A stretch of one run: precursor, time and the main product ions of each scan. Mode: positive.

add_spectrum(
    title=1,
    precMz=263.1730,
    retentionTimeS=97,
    msms=[(104.0512, 34.8), (129.1368, 38.3), (147.1026, 47.4), (157.1342, 55.4), (166.0636, 37.1), (169.0542, 38.8), (185.1187, 58.3), (213.1255, 48.6), (244.1628, 86.9), (245.0963, 100.0)]
)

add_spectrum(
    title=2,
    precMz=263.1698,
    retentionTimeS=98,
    msms=[(86.1014, 34.2), (102.0535, 19.4), (157.1250, 100.0), (167.1163, 23.6), (185.1374, 96.6), (203.0824, 30.4), (244.1620, 70.7), (245.0771, 31.2), (245.0987, 73.8), (247.0744, 20.5)]
)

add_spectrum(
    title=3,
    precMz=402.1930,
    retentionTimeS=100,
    msms=[(102.0582, 20.1), (130.0445, 22.0), (148.0619, 93.5), (171.1177, 27.0), (229.1198, 28.6), (235.0972, 22.4), (270.1775, 50.4), (332.1472, 100.0), (343.2028, 20.1), (373.1718, 27.8)]
)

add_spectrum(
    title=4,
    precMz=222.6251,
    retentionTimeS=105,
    msms=[(130.0473, 100.0), (166.1224, 22.4), (173.0887, 22.7), (173.1274, 83.9), (185.1459, 21.6), (190.9272, 21.6), (200.1028, 34.1), (201.0899, 26.3), (201.1218, 45.1), (209.0906, 24.7)]
)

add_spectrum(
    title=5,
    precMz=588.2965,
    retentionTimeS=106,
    msms=[(105.0650, 12.5), (187.1060, 100.0), (201.1198, 15.6), (268.0759, 13.2), (285.1169, 25.7), (286.1038, 13.8), (286.1715, 16.1), (303.1273, 21.3), (402.1968, 48.6), (403.1826, 27.8)]
)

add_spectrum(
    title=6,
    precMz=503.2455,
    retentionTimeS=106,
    msms=[(187.1075, 100.0), (188.1099, 22.1), (243.0870, 16.5), (243.1205, 17.2), (286.1797, 25.3), (293.1268, 16.7), (331.1574, 24.4), (344.1777, 40.4), (486.1724, 15.6), (501.2591, 19.6)]
)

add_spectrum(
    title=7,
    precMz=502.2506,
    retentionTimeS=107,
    msms=[(133.0624, 22.4), (187.1060, 100.0), (198.0870, 24.1), (244.0898, 30.0), (261.1104, 15.3), (285.0772, 18.4), (298.1409, 16.9), (317.1485, 19.2), (344.1810, 51.6), (373.1264, 31.4)]
)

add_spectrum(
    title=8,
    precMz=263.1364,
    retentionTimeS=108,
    msms=[(86.1002, 22.2), (157.1330, 29.6), (158.1412, 11.3), (185.1168, 18.5), (190.1247, 9.3), (203.0210, 11.0), (225.1994, 9.3), (244.1680, 35.2), (245.0936, 19.6), (263.1388, 100.0)]
)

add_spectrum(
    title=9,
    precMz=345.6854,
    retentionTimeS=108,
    msms=[(86.0963, 100.0), (132.1065, 15.2), (134.0486, 18.6), (147.1139, 20.9), (187.1414, 31.9), (215.1374, 32.4), (244.1429, 18.8), (245.1122, 21.1), (262.1391, 36.5), (344.1642, 25.9)]
)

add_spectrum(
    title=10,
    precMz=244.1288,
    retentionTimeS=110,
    msms=[(86.0962, 68.1), (129.0989, 79.8), (130.0816, 85.1), (147.1152, 71.3), (166.0887, 63.8), (185.1357, 100.0), (203.0316, 76.6), (217.1259, 78.7), (225.0954, 58.5), (230.1154, 87.2)]
)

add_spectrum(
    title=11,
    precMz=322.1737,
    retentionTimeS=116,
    msms=[(86.1011, 17.2), (88.0413, 16.5), (120.0802, 29.1), (177.1219, 14.2), (219.1507, 66.8), (220.1425, 24.0), (223.1044, 47.6), (224.1026, 15.8), (247.1358, 32.0), (322.1713, 100.0)]
)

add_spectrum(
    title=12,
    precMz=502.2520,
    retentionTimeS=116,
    msms=[(197.1294, 32.2), (227.0990, 34.1), (244.1275, 63.4), (245.1335, 33.4), (269.1010, 28.4), (331.1599, 43.8), (344.1258, 37.2), (344.1815, 100.0), (345.1774, 35.6), (502.2571, 74.8)]
)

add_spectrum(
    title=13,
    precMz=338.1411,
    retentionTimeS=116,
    msms=[(102.0558, 100.0), (130.0522, 42.6), (148.0590, 84.5), (149.0506, 38.7), (227.1069, 48.1), (235.0817, 60.6), (244.1302, 90.3), (245.0681, 56.4), (314.1305, 45.2), (326.1384, 55.5)]
)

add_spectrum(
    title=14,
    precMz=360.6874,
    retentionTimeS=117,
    msms=[(110.0725, 41.5), (116.0729, 100.0), (133.0675, 42.0), (199.1767, 72.5), (211.0908, 41.5), (227.1769, 40.0), (247.1359, 95.0), (261.1222, 54.5), (337.1397, 57.5), (360.6918, 70.5)]
)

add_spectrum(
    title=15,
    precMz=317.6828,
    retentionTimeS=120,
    msms=[(102.0556, 75.8), (116.0710, 61.0), (129.1063, 55.5), (130.0510, 85.7), (136.0757, 58.8), (216.1263, 58.8), (227.1378, 63.7), (227.1745, 55.0), (244.1332, 79.7), (244.1674, 100.0)]
)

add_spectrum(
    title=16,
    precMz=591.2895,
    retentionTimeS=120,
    msms=[(102.0555, 69.0), (187.1048, 90.3), (201.0892, 44.2), (203.1039, 46.2), (219.0905, 52.3), (244.1296, 100.0), (332.1477, 92.9), (368.1484, 45.2), (443.1579, 44.2), (588.3083, 60.4)]
)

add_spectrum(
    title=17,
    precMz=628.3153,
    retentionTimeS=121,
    msms=[(104.0516, 4.0), (129.0958, 4.0), (226.1548, 5.5), (244.1274, 4.2), (244.1615, 40.9), (245.1667, 6.9), (314.1158, 10.5), (315.1156, 3.8), (315.2004, 5.8), (628.3101, 100.0)]
)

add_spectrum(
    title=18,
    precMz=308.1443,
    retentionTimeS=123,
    msms=[(101.0670, 53.0), (181.0977, 54.2), (195.1093, 71.3), (222.1126, 64.6), (240.1275, 52.5), (241.1363, 58.0), (244.1617, 100.0), (247.1042, 53.0), (286.1423, 48.1), (301.0881, 50.8)]
)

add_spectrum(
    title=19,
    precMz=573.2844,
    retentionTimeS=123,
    msms=[(187.1078, 100.0), (199.1062, 21.1), (227.1006, 33.8), (235.1160, 34.3), (268.0877, 41.6), (314.1711, 29.6), (331.1495, 23.1), (367.1636, 25.5), (385.1653, 32.3), (428.2135, 32.9)]
)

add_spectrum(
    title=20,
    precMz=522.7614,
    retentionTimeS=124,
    msms=[(86.0987, 11.7), (235.0895, 25.5), (239.1513, 15.8), (240.1346, 12.2), (241.1206, 10.0), (242.1500, 31.8), (314.1344, 11.1), (332.1447, 100.0), (341.2184, 11.0), (522.7657, 45.6)]
)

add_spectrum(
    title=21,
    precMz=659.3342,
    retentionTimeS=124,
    msms=[(147.0752, 16.7), (183.1158, 16.8), (185.0920, 20.8), (241.0713, 16.0), (243.1018, 16.0), (258.1105, 23.0), (656.3044, 21.8), (656.3397, 35.9), (657.3224, 37.1), (659.3398, 100.0)]
)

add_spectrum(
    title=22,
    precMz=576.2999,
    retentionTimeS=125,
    msms=[(217.1167, 61.2), (235.1162, 28.2), (249.0974, 10.9), (266.1220, 30.5), (314.1687, 100.0), (315.1693, 15.3), (363.1730, 28.3), (428.2126, 10.5), (500.2469, 11.0), (576.2949, 87.5)]
)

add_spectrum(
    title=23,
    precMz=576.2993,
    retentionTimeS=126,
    msms=[(213.1240, 18.9), (217.1182, 53.7), (235.1172, 32.9), (245.1265, 11.8), (266.1257, 40.6), (314.1703, 100.0), (315.1739, 16.0), (363.1755, 35.7), (428.2142, 20.2), (576.2975, 78.4)]
)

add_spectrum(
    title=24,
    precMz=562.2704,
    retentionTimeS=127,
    msms=[(173.1252, 26.2), (197.1269, 26.7), (201.1245, 15.8), (215.1003, 21.4), (249.0705, 20.6), (296.1965, 17.0), (348.1416, 19.8), (356.1328, 15.8), (560.2961, 22.6), (562.2759, 100.0)]
)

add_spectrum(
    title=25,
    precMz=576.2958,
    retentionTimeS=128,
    msms=[(213.1240, 24.6), (217.1162, 86.7), (235.1161, 47.2), (245.1271, 25.7), (266.1241, 44.8), (314.1703, 100.0), (315.1631, 20.8), (428.2173, 24.9), (573.3175, 25.7), (576.2908, 85.1)]
)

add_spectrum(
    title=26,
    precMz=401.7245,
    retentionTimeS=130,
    msms=[(147.0745, 11.4), (226.1184, 4.5), (227.0969, 7.5), (233.1305, 5.5), (244.1267, 100.0), (245.1308, 10.4), (261.1152, 5.9), (281.1949, 7.7), (299.2063, 22.5), (300.2062, 5.7)]
)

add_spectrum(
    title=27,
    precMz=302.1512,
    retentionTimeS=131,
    msms=[(84.0470, 10.5), (116.0616, 11.5), (130.0516, 26.0), (157.1307, 35.4), (185.1258, 100.0), (188.0732, 10.6), (205.0966, 23.3), (227.0859, 16.8), (233.1250, 12.4), (244.1266, 10.2)]
)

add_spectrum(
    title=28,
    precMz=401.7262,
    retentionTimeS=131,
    msms=[(84.0835, 15.1), (88.0391, 14.9), (129.1023, 31.8), (173.0909, 20.8), (215.1387, 19.2), (217.1134, 35.9), (238.1487, 14.9), (244.1315, 100.0), (300.1993, 15.5), (300.2189, 19.2)]
)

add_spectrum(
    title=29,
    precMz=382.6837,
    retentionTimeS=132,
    msms=[(102.0575, 27.5), (183.1489, 52.5), (189.1236, 29.5), (195.0747, 62.3), (197.1245, 53.7), (211.1397, 44.5), (217.1199, 27.0), (244.1628, 95.5), (259.0738, 46.8), (286.1712, 100.0)]
)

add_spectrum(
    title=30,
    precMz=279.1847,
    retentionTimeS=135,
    msms=[(116.0711, 100.0), (117.0722, 9.6), (149.0222, 5.0), (212.1308, 6.4), (230.1487, 15.2), (231.0981, 7.5), (231.1593, 6.3), (238.1492, 5.7), (248.1747, 4.9), (256.1596, 6.7)]
)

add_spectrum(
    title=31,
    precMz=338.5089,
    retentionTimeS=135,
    msms=[(110.0714, 39.0), (116.0719, 12.7), (130.0839, 13.7), (147.1149, 12.4), (226.1539, 12.0), (240.1273, 14.0), (244.1652, 100.0), (245.1369, 13.1), (266.1610, 16.0), (313.1855, 12.3)]
)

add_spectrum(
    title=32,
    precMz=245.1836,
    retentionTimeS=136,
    msms=[(96.0449, 100.0), (120.0796, 47.6), (130.0955, 58.3), (167.1237, 45.6), (177.0944, 66.0), (183.1412, 64.1), (198.1246, 57.3), (202.0923, 47.6), (228.0964, 39.8), (243.1585, 46.6)]
)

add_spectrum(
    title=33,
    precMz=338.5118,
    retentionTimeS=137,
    msms=[(86.0990, 18.4), (110.0698, 46.8), (116.0703, 36.4), (129.1046, 23.0), (143.1189, 16.9), (217.1353, 31.0), (244.1628, 100.0), (246.1174, 17.7), (266.1603, 31.3), (299.2089, 16.9)]
)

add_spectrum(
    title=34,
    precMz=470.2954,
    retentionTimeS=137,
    msms=[(169.1322, 24.6), (183.1500, 36.2), (197.1267, 11.8), (211.1428, 25.1), (302.1732, 16.1), (339.2423, 11.8), (357.2088, 18.1), (367.2366, 20.5), (468.2793, 15.5), (470.2963, 100.0)]
)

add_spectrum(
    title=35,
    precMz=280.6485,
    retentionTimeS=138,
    msms=[(102.0521, 32.9), (120.0656, 22.3), (175.0918, 40.6), (181.0607, 26.1), (199.1067, 33.5), (203.0690, 40.6), (203.1042, 80.0), (217.1150, 25.2), (231.0968, 100.0), (279.1209, 28.1)]
)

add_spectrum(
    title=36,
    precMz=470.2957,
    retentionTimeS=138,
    msms=[(147.0780, 21.4), (169.1342, 12.9), (183.1508, 17.9), (211.1413, 15.2), (244.1294, 10.1), (260.1596, 17.6), (357.2043, 17.6), (367.2314, 8.0), (468.2814, 9.0), (470.2960, 100.0)]
)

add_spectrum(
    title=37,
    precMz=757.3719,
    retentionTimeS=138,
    msms=[(185.0906, 34.2), (227.1027, 24.1), (340.1867, 13.0), (411.1754, 15.5), (437.2346, 14.9), (524.2706, 20.0), (525.2795, 10.7), (573.2822, 10.7), (671.3512, 12.2), (757.3768, 100.0)]
)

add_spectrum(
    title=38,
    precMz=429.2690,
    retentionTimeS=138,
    msms=[(183.1519, 41.2), (211.1416, 31.9), (215.1490, 32.8), (217.1159, 79.3), (269.1065, 39.3), (314.1636, 87.7), (316.1832, 40.7), (363.1754, 57.7), (397.1701, 74.0), (429.2629, 100.0)]
)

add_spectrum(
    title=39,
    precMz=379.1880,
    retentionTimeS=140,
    msms=[(102.0560, 100.0), (120.0637, 56.9), (143.1178, 51.1), (157.0951, 50.7), (158.0993, 60.0), (171.1121, 49.8), (182.0792, 52.9), (199.1067, 65.3), (217.0736, 44.0), (263.1315, 76.9)]
)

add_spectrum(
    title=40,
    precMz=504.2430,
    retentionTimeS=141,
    msms=[(102.0535, 26.8), (188.0742, 35.2), (233.0949, 47.6), (233.1290, 40.2), (241.0801, 35.0), (244.1279, 100.0), (247.1260, 58.0), (259.0912, 50.0), (261.0867, 94.8), (504.2444, 39.6)]
)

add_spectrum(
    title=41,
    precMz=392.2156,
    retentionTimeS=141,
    msms=[(116.0732, 100.0), (120.0691, 41.5), (185.1685, 89.5), (213.1550, 85.6), (226.1165, 66.4), (228.1315, 41.5), (235.1116, 62.9), (245.1102, 42.8), (279.1325, 40.6), (372.2217, 43.7)]
)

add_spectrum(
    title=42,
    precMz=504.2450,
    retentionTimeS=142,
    msms=[(118.0754, 36.0), (214.0839, 42.1), (215.1382, 46.5), (244.1319, 100.0), (245.0255, 34.2), (247.1259, 35.5), (261.0909, 51.3), (261.1335, 35.5), (263.1326, 42.6), (502.2664, 46.5)]
)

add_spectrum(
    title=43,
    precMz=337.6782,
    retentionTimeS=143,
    msms=[(130.0522, 6.8), (136.0797, 6.7), (143.1184, 62.5), (144.1207, 8.0), (171.1117, 44.9), (227.0894, 9.6), (233.1295, 13.5), (244.1292, 100.0), (245.1319, 15.0), (261.1208, 7.2)]
)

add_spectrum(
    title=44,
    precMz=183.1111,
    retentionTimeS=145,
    msms=[(98.0993, 12.5), (123.0305, 12.1), (127.0364, 12.1), (127.1219, 22.9), (141.9625, 14.9), (155.0891, 13.0), (155.1183, 31.5), (156.1148, 11.7), (159.9677, 13.0), (183.1116, 100.0)]
)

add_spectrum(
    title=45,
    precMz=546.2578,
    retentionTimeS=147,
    msms=[(215.1357, 38.5), (229.1497, 22.4), (230.1401, 19.6), (261.1187, 39.1), (340.1262, 41.2), (350.1674, 22.3), (463.2520, 37.1), (493.2659, 41.3), (529.2855, 72.2), (546.2605, 100.0)]
)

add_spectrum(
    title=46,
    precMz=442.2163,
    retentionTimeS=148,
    msms=[(116.0711, 66.6), (181.0588, 46.8), (203.1010, 100.0), (213.1242, 70.8), (217.1154, 34.1), (229.1528, 51.4), (231.0982, 73.4), (235.1167, 33.9), (244.1279, 36.1), (251.1485, 36.4)]
)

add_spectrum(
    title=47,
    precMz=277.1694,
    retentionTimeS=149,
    msms=[(84.0423, 63.2), (102.0582, 49.0), (120.0759, 29.4), (130.0473, 76.0), (142.0987, 34.8), (147.0851, 36.3), (169.1324, 73.5), (211.1461, 100.0), (227.1023, 52.4), (244.1243, 63.7)]
)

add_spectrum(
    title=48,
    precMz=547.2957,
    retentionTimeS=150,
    msms=[(215.1365, 53.3), (244.1281, 37.8), (340.1350, 52.1), (376.1846, 70.7), (463.2491, 100.0), (464.2644, 57.5), (529.2423, 51.4), (529.2922, 91.5), (545.2807, 90.8), (547.3030, 81.1)]
)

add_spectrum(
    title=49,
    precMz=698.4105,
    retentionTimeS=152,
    msms=[(211.1308, 82.8), (217.1160, 55.2), (230.1104, 77.8), (231.1179, 46.6), (294.1713, 47.1), (312.1924, 100.0), (318.1612, 71.5), (482.2995, 94.6), (528.2819, 68.3), (695.4160, 47.1)]
)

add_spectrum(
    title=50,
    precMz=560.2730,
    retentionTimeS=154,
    msms=[(141.1004, 6.0), (169.0977, 35.0), (231.0898, 6.5), (231.1161, 5.7), (245.1122, 69.6), (246.1107, 7.6), (316.1631, 11.6), (392.1617, 6.9), (542.2672, 7.7), (560.2688, 100.0)]
)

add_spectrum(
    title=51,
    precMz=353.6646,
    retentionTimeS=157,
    msms=[(106.0507, 61.0), (116.0330, 41.5), (122.0692, 37.4), (130.0647, 37.0), (211.1395, 37.4), (212.1384, 79.2), (213.1276, 38.2), (251.1236, 38.2), (279.1167, 100.0), (323.1632, 57.7)]
)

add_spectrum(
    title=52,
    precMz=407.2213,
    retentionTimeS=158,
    msms=[(159.0750, 12.2), (183.1488, 42.3), (187.0679, 21.5), (195.1133, 31.2), (211.1443, 16.3), (217.1183, 100.0), (218.1206, 12.5), (244.1287, 55.8), (286.1420, 22.7), (312.1903, 27.1)]
)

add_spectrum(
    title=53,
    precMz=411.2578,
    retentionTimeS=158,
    msms=[(169.1312, 25.2), (181.0892, 24.5), (195.1091, 84.3), (196.1178, 24.8), (215.1387, 56.3), (229.1520, 24.9), (230.1140, 24.2), (244.1601, 26.7), (409.2475, 22.8), (411.2539, 100.0)]
)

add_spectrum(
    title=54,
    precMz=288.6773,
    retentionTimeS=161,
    msms=[(86.0975, 28.7), (110.0703, 77.5), (116.0469, 26.6), (116.0727, 100.0), (117.0729, 15.3), (178.1304, 33.9), (183.1403, 13.0), (223.1541, 58.7), (251.1491, 85.6), (253.1277, 13.7)]
)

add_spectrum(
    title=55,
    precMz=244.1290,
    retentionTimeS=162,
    msms=[(86.0993, 51.4), (114.0414, 48.6), (120.0817, 100.0), (129.1019, 42.1), (154.0743, 42.1), (167.1088, 83.2), (185.1132, 58.0), (185.1268, 54.2), (215.0861, 34.6), (244.1276, 93.5)]
)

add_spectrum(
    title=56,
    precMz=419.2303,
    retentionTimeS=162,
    msms=[(120.0839, 25.7), (127.0868, 27.9), (155.0782, 47.6), (217.1421, 22.9), (244.1234, 30.8), (245.1290, 100.0), (263.1399, 33.0), (302.1451, 95.7), (417.2150, 82.4), (419.2309, 68.9)]
)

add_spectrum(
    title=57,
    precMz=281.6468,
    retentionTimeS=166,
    msms=[(86.0951, 99.3), (102.0574, 34.0), (104.0535, 65.3), (132.1014, 41.0), (157.0987, 37.7), (185.0932, 100.0), (186.0966, 38.7), (229.1532, 41.7), (230.1498, 32.3), (246.1456, 56.7)]
)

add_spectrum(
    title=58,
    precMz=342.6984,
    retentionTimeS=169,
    msms=[(86.0964, 16.6), (133.0612, 28.3), (185.1638, 11.4), (213.0858, 76.2), (213.1578, 10.2), (215.1365, 45.8), (230.1123, 100.0), (231.1171, 14.8), (243.1329, 99.5), (244.1349, 17.0)]
)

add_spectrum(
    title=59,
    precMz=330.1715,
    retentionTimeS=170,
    msms=[(116.0689, 63.6), (128.1034, 34.0), (213.1703, 28.9), (217.1269, 39.5), (227.1068, 41.9), (245.1099, 100.0), (246.0966, 32.8), (268.1639, 46.2), (301.0800, 41.1), (308.1915, 26.9)]
)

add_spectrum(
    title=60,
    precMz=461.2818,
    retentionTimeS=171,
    msms=[(183.1436, 21.4), (184.0829, 20.1), (197.1260, 51.2), (229.1089, 20.1), (229.1519, 100.0), (245.1272, 20.1), (251.1464, 24.3), (263.1363, 41.8), (360.1934, 53.0), (459.2569, 99.1)]
)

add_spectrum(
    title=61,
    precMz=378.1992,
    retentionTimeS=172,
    msms=[(86.0974, 27.0), (167.0817, 22.3), (175.0711, 22.6), (195.0739, 15.0), (203.0666, 29.9), (212.1020, 78.0), (229.1535, 100.0), (244.1255, 16.3), (309.1408, 17.3), (316.1499, 18.1)]
)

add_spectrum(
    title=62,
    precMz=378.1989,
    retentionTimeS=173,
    msms=[(86.0968, 34.2), (167.0780, 17.2), (173.1257, 13.4), (184.1055, 12.7), (201.1224, 19.2), (203.0613, 19.4), (212.1003, 52.2), (229.1539, 100.0), (244.1251, 28.3), (316.1464, 16.5)]
)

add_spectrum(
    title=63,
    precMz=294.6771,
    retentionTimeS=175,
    msms=[(116.0720, 100.0), (123.1234, 22.8), (153.1049, 22.8), (196.1119, 26.3), (204.1084, 22.8), (235.1558, 68.3), (263.1073, 22.1), (263.1459, 63.1), (264.1638, 27.9), (293.1495, 21.8)]
)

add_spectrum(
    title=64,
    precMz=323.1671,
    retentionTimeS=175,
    msms=[(116.0716, 100.0), (118.0742, 33.9), (133.0266, 30.5), (148.1138, 24.3), (173.1064, 31.4), (175.0981, 71.1), (181.1083, 30.5), (202.1061, 40.6), (209.1026, 40.2), (260.1846, 30.5)]
)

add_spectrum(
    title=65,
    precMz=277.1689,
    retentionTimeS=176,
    msms=[(86.0988, 65.0), (132.1026, 37.9), (149.1032, 28.5), (183.1089, 48.4), (200.1402, 100.0), (201.1438, 45.1), (212.0962, 42.2), (229.1485, 33.6), (263.1410, 52.7), (266.1447, 29.6)]
)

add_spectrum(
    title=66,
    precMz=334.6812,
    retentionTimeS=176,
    msms=[(126.0721, 9.8), (128.0370, 8.7), (175.0987, 16.2), (195.0721, 15.8), (201.1239, 100.0), (202.1236, 10.9), (212.1003, 26.0), (229.1180, 13.3), (229.1557, 29.8), (309.1539, 8.2)]
)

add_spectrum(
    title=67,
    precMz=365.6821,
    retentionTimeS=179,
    msms=[(167.0814, 79.0), (215.0827, 21.1), (217.1334, 48.0), (229.1563, 20.1), (243.0806, 15.8), (244.1337, 12.3), (244.1644, 100.0), (245.1343, 21.8), (245.1727, 15.5), (340.1259, 18.2)]
)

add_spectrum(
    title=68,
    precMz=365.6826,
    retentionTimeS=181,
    msms=[(116.0699, 84.1), (120.0838, 23.5), (167.0805, 30.7), (211.1478, 43.0), (217.1402, 44.0), (229.1459, 100.0), (238.1115, 50.9), (240.1381, 24.2), (244.1607, 87.0), (251.1107, 23.5)]
)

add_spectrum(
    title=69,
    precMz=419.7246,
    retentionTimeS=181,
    msms=[(183.1496, 8.1), (213.0855, 5.0), (217.1310, 3.5), (230.1120, 100.0), (231.1137, 10.3), (245.1297, 8.5), (337.2234, 7.5), (338.2285, 3.7), (365.2133, 18.0), (366.2266, 4.5)]
)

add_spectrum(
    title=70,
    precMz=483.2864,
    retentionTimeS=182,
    msms=[(171.1163, 4.5), (183.1460, 9.6), (184.1532, 4.7), (195.1098, 4.6), (211.1457, 15.7), (215.1382, 100.0), (216.1357, 10.5), (294.1777, 5.6), (316.1874, 8.6), (409.2431, 7.8)]
)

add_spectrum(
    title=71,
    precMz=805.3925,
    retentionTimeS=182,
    msms=[(226.1104, 15.9), (244.1262, 12.8), (251.1122, 11.2), (279.1178, 24.0), (323.1566, 11.5), (428.2057, 16.5), (430.2324, 12.0), (527.2800, 100.0), (528.2819, 20.4), (805.3905, 78.9)]
)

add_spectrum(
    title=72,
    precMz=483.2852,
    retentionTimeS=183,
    msms=[(86.0972, 4.9), (183.1420, 10.0), (195.1136, 4.7), (211.1443, 10.8), (215.1369, 100.0), (216.1424, 11.1), (308.1960, 12.6), (316.1836, 13.4), (391.2369, 5.9), (421.2794, 6.6)]
)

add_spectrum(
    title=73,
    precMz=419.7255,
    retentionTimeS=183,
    msms=[(116.0703, 15.6), (148.0485, 14.3), (148.0625, 22.3), (169.0934, 21.9), (183.1205, 16.3), (230.1096, 100.0), (231.1182, 28.6), (244.1304, 17.6), (245.1241, 15.3), (284.1253, 13.9)]
)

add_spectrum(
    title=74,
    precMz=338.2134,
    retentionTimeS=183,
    msms=[(116.0716, 100.0), (166.1214, 21.1), (220.1005, 25.4), (221.1170, 13.4), (237.1307, 50.5), (251.1401, 21.5), (261.1235, 24.7), (296.2147, 14.0), (303.1449, 15.0), (324.2249, 15.6)]
)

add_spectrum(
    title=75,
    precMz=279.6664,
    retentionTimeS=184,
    msms=[(120.0807, 100.0), (121.0732, 11.3), (166.0848, 81.7), (171.1486, 46.1), (182.1103, 13.9), (199.1452, 26.9), (200.1490, 17.9), (231.1148, 24.6), (263.1411, 22.4), (264.1508, 11.0)]
)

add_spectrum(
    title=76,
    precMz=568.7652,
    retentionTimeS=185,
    msms=[(186.1217, 100.0), (201.1215, 40.1), (214.1191, 68.3), (230.1148, 43.1), (284.1220, 82.7), (299.1011, 24.8), (312.1528, 23.6), (397.2045, 27.7), (428.1407, 32.8), (527.2108, 30.8)]
)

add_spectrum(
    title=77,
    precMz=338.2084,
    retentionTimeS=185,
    msms=[(86.0999, 11.9), (116.0721, 100.0), (136.0725, 13.7), (166.0631, 41.6), (220.1138, 18.8), (237.1331, 43.7), (238.1407, 23.8), (261.1288, 15.2), (282.1576, 13.4), (332.2055, 21.9)]
)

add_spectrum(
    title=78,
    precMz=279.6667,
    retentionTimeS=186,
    msms=[(103.0562, 10.3), (118.0863, 10.1), (120.0808, 100.0), (166.0860, 39.2), (171.1548, 21.6), (195.1189, 16.9), (197.1243, 16.7), (199.1481, 15.9), (201.1208, 11.1), (263.1380, 35.4)]
)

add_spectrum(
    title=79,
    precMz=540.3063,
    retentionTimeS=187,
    msms=[(200.1390, 33.6), (201.1385, 7.8), (211.1430, 7.1), (215.1377, 100.0), (216.1435, 10.2), (228.1313, 32.6), (308.1927, 6.2), (316.1845, 15.2), (409.2509, 6.8), (427.2522, 15.0)]
)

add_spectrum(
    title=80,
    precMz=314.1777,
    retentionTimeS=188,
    msms=[(86.0995, 38.5), (188.0737, 14.3), (217.0864, 17.7), (217.1297, 100.0), (229.1594, 27.6), (245.1282, 99.4), (246.1433, 25.5), (249.1306, 18.7), (252.1459, 25.5), (302.1569, 18.9)]
)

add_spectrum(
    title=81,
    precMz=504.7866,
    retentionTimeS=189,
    msms=[(116.0673, 7.5), (136.0762, 15.2), (213.0808, 9.1), (226.1178, 9.8), (229.1526, 45.7), (230.1138, 100.0), (231.0806, 7.4), (231.1170, 15.6), (244.1245, 12.7), (339.2169, 8.8)]
)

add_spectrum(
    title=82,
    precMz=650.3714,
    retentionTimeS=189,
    msms=[(213.0869, 10.1), (226.1196, 15.7), (229.1571, 14.7), (230.0766, 10.3), (230.1122, 100.0), (231.1169, 14.9), (244.1265, 13.8), (292.1595, 10.4), (391.2383, 10.1), (428.2144, 9.4)]
)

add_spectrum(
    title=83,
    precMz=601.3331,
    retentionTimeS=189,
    msms=[(155.0793, 55.7), (183.1458, 99.0), (227.1130, 77.3), (229.1512, 58.3), (230.1097, 74.2), (234.1173, 45.4), (244.1321, 48.5), (277.1633, 39.7), (300.1926, 55.2), (601.3414, 100.0)]
)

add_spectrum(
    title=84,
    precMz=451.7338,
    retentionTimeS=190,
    msms=[(86.0871, 14.8), (212.1047, 29.3), (229.1530, 100.0), (230.1606, 25.1), (243.1297, 14.6), (343.1929, 15.0), (350.1281, 15.7), (364.1769, 14.3), (435.2250, 16.0), (440.2543, 14.5)]
)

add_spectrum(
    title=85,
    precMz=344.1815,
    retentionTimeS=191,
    msms=[(86.0725, 15.5), (116.0696, 100.0), (166.0608, 15.9), (167.0624, 18.3), (223.1492, 37.1), (225.0595, 16.6), (229.1545, 62.5), (251.1466, 43.7), (279.1469, 18.8), (325.1408, 17.5)]
)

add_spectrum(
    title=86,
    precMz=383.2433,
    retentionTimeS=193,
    msms=[(147.0765, 9.1), (169.1363, 14.1), (183.1429, 9.3), (185.1621, 33.2), (213.1590, 55.3), (227.1016, 18.7), (244.1293, 100.0), (245.1326, 12.4), (310.2099, 20.9), (326.2392, 14.2)]
)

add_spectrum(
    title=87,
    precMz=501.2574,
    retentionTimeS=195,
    msms=[(116.0690, 16.4), (173.1257, 9.5), (183.1501, 12.4), (213.0817, 6.3), (215.1383, 26.0), (230.1125, 100.0), (231.1168, 11.9), (252.1295, 6.8), (261.1212, 7.8), (340.1642, 7.9)]
)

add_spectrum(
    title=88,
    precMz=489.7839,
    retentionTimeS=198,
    msms=[(116.0694, 54.8), (173.1273, 56.8), (200.1421, 21.1), (201.1188, 36.5), (226.1207, 56.6), (229.1548, 100.0), (326.2040, 71.1), (327.2079, 30.9), (340.1635, 32.5), (453.2391, 40.2)]
)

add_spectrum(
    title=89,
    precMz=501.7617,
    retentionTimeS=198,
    msms=[(173.1278, 44.4), (183.1474, 33.8), (201.1166, 44.0), (211.1482, 45.0), (215.1403, 82.6), (216.1528, 30.2), (230.1089, 100.0), (231.0886, 27.0), (231.0981, 27.7), (340.1618, 64.9)]
)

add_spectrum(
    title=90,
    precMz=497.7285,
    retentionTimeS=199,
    msms=[(116.0707, 100.0), (171.1445, 20.0), (213.0868, 14.7), (215.1317, 12.5), (217.1182, 22.8), (229.1466, 12.1), (230.0948, 19.5), (245.1343, 17.8), (279.1326, 19.0), (437.1526, 11.8)]
)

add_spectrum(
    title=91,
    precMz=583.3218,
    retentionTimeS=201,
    msms=[(116.0690, 73.3), (169.1289, 36.3), (209.0633, 31.7), (218.1353, 31.7), (229.1547, 100.0), (244.1254, 38.7), (246.1017, 38.3), (279.0955, 59.6), (331.1817, 33.3), (407.1796, 40.4)]
)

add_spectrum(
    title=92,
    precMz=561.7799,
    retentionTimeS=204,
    msms=[(136.0721, 39.6), (217.1334, 18.0), (229.1566, 30.0), (230.1131, 100.0), (231.1103, 28.5), (246.1283, 14.1), (263.1406, 63.8), (331.1104, 22.5), (369.2333, 13.9), (448.1763, 14.4)]
)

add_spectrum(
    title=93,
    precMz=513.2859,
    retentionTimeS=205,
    msms=[(120.0818, 7.5), (171.1478, 13.6), (199.1400, 18.9), (217.1278, 8.8), (227.0989, 9.4), (245.1112, 100.0), (246.1172, 18.4), (342.1803, 11.5), (344.1733, 9.6), (427.2682, 7.0)]
)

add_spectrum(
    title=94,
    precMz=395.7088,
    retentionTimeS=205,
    msms=[(86.0772, 24.4), (86.0960, 41.2), (116.0730, 30.6), (136.0767, 25.4), (212.1027, 36.4), (217.1373, 50.5), (229.1517, 100.0), (245.1197, 74.9), (261.1218, 56.0), (290.1486, 38.5)]
)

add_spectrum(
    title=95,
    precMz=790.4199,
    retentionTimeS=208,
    msms=[(187.0980, 13.2), (217.1326, 14.3), (229.1560, 54.1), (246.1248, 14.9), (261.1198, 24.3), (284.1329, 14.0), (326.1761, 14.0), (383.2268, 67.6), (527.2965, 13.8), (790.4178, 100.0)]
)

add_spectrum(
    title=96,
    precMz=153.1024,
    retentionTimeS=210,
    msms=[(104.0117, 17.2), (129.0228, 16.6), (135.0946, 9.2), (153.1024, 100.0)]
)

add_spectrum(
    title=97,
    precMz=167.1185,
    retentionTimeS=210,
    msms=[(97.0418, 15.3), (125.9882, 25.2), (139.1246, 16.1), (140.1207, 22.3), (144.0013, 20.3), (167.1183, 100.0)]
)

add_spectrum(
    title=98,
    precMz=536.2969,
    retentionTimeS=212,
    msms=[(169.1327, 19.6), (171.1438, 17.4), (178.0545, 13.4), (186.0163, 13.8), (229.1491, 13.6), (277.1284, 16.9), (326.2056, 100.0), (479.2610, 18.5), (513.2303, 13.4), (536.3036, 14.7)]
)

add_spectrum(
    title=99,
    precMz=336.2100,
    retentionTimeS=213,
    msms=[(86.0923, 15.8), (120.0832, 100.0), (132.1043, 56.2), (167.0991, 15.6), (171.1451, 26.3), (195.1124, 28.7), (199.0983, 16.0), (199.1394, 54.8), (296.1983, 15.6), (314.1898, 24.6)]
)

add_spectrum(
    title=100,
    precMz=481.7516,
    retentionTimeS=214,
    msms=[(120.0821, 100.0), (171.1147, 15.7), (199.1053, 17.9), (217.1296, 25.4), (223.1065, 58.5), (224.1094, 22.0), (227.1030, 26.1), (245.1284, 16.7), (326.1697, 17.2), (415.2367, 12.2)]
)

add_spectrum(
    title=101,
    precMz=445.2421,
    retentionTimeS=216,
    msms=[(136.0771, 27.6), (173.1280, 31.3), (217.1355, 43.3), (229.1521, 69.3), (235.1404, 95.6), (245.1286, 65.0), (263.1375, 93.3), (286.1775, 60.1), (383.2245, 100.0), (399.1917, 51.0)]
)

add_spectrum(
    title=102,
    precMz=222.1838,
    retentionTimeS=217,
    msms=[(166.1017, 11.0), (203.1083, 4.1), (222.1865, 100.0)]
)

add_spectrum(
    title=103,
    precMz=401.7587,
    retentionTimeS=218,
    msms=[(116.0764, 29.1), (169.0703, 26.4), (191.1443, 23.6), (194.1147, 17.8), (209.1243, 24.0), (223.1632, 31.9), (229.1563, 100.0), (230.1526, 52.1), (249.1039, 20.5), (251.1452, 34.9)]
)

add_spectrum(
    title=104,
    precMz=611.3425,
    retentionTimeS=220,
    msms=[(101.0738, 7.7), (169.1362, 8.1), (197.1260, 12.4), (217.1334, 8.2), (245.1129, 100.0), (246.1113, 14.6), (296.1934, 9.6), (373.1726, 7.3), (395.2676, 12.9), (456.3139, 9.9)]
)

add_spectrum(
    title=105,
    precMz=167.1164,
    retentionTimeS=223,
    msms=[(120.0799, 25.2), (125.9782, 41.3), (143.9956, 11.7), (162.0116, 38.8), (167.1154, 100.0)]
)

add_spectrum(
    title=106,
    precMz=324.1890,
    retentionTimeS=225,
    msms=[(140.0647, 10.0), (179.1120, 31.2), (215.0398, 8.1), (240.8454, 6.8), (317.0842, 10.7), (324.1845, 100.0)]
)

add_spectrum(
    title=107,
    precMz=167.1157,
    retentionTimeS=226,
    msms=[(102.9633, 6.9), (120.0832, 10.2), (140.1006, 2.5), (143.9719, 9.1), (153.0063, 11.0), (153.9659, 5.8), (162.0045, 8.0), (167.1174, 100.0)]
)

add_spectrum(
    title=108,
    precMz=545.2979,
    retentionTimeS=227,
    msms=[(173.1271, 48.6), (174.1339, 20.5), (201.1244, 89.8), (217.1339, 29.7), (229.1525, 100.0), (245.1266, 35.2), (300.1907, 60.7), (383.2272, 74.3), (384.2267, 29.2), (463.2478, 28.5)]
)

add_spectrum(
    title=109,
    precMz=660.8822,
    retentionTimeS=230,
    msms=[(197.1284, 38.5), (199.1026, 13.4), (227.1042, 42.7), (247.1326, 10.5), (296.2009, 32.5), (342.1798, 15.2), (344.1811, 100.0), (345.1809, 23.4), (395.2638, 28.5), (472.2388, 11.2)]
)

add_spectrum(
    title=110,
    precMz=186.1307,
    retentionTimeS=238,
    msms=[(118.9411, 11.8), (121.0741, 16.4), (123.1137, 13.0), (145.1001, 34.7), (162.1088, 15.2), (163.0665, 10.4), (163.1159, 100.0), (181.0066, 12.2), (181.1234, 54.3), (186.1280, 91.0)]
)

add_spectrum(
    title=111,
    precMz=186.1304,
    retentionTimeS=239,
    msms=[(93.0352, 16.9), (127.0971, 36.8), (152.0664, 16.6), (163.0649, 16.6), (163.0913, 22.5), (163.1149, 100.0), (164.1098, 17.3), (175.0753, 22.5), (181.1296, 20.5), (186.1299, 69.0)]
)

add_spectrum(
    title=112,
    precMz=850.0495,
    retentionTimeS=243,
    msms=[(118.0897, 6.2), (236.9555, 6.5), (245.1150, 6.4), (471.9686, 6.4), (543.9681, 6.6), (563.9619, 11.8), (675.9877, 15.1), (807.9984, 100.0), (808.9989, 18.0), (850.0449, 37.0)]
)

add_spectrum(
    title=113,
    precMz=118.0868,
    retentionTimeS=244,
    msms=[(118.0855, 100.0), (118.2942, 3.6)]
)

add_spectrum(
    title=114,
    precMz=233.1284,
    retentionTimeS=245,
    msms=[(91.0565, 100.0), (105.0663, 77.1), (117.0726, 98.2), (134.9983, 46.8), (155.1036, 53.2), (157.9668, 53.2), (195.9234, 43.1), (203.0874, 98.2), (205.0868, 84.4), (217.1154, 38.5)]
)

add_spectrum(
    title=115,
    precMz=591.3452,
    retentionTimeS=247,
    msms=[(120.0884, 8.5), (181.0220, 7.6), (200.1349, 9.3), (233.1290, 20.3), (253.1106, 7.9), (278.1883, 100.0), (279.1941, 23.6), (289.0922, 8.5), (340.0896, 9.9), (518.1241, 6.9)]
)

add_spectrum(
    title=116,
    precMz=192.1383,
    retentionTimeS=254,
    msms=[(101.0615, 6.4), (119.0526, 9.8), (120.0548, 11.9), (150.0806, 3.1), (168.0601, 2.9), (174.1387, 6.2), (192.1349, 100.0)]
)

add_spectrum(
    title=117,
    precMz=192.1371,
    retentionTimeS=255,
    msms=[(119.0508, 17.2), (192.1401, 100.0)]
)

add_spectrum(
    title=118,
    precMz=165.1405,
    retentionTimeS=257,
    msms=[(82.0641, 25.6), (94.0819, 21.3), (111.1033, 34.5), (112.1190, 39.9), (120.0445, 18.9), (120.0864, 20.6), (121.0959, 21.6), (138.1012, 24.6), (138.1277, 100.0), (165.1411, 89.0)]
)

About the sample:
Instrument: maXis
Sample: run type: blank
Study: Staphylococcus healthy skin isolates
